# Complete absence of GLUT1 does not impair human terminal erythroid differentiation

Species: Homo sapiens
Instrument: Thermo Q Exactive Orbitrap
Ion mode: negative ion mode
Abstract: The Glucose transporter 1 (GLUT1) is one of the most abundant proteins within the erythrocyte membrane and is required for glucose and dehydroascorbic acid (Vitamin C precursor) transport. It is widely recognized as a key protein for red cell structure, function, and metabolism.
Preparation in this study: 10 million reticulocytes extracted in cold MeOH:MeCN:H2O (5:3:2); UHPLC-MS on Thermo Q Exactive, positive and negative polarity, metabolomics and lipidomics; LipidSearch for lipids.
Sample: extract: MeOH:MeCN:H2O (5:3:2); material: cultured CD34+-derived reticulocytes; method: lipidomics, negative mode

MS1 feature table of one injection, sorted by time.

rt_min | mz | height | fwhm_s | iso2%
4.88 | 143.0338 | 7.7e3 | 5 | -
4.89 | 315.0754 | 9.4e3 | 9 | -
4.89 | 879.1236 | 8.7e3 | 4 | -
4.89 | 367.2126 | 7.7e3 | 4 | -
4.90 | 339.9921 | 1.0e4 | 5 | -
4.90 | 144.0735 | 8.4e3 | 4 | -
4.90 | 281.1756 | 8.4e3 | 4 | -
4.91 | 285.9323 | 9.9e3 | 6 | -
4.91 | 251.1651 | 9.3e3 | 8 | -
4.91 | 323.1865 | 9.2e3 | 9 | -
4.91 | 127.0387 | 8.0e3 | 5 | -
4.91 | 140.0341 | 5.9e3 | 4 | -
4.91 | 242.1841 | 7.3e3 | 4 | -
4.93 | 877.1252 | 9.7e3 | 9 | -
4.93 | 316.9787 | 7.0e3 | 3 | -
4.95 | 267.1966 | 9.1e3 | 8 | -
4.95 | 255.1601 | 8.6e3 | 9 | -
4.95 | 1085.1284 | 9.2e3 | 3 | -
4.95 | 338.0665 | 8.4e3 | 7 | -
4.97 | 195.0656 | 8.1e3 | 8 | -
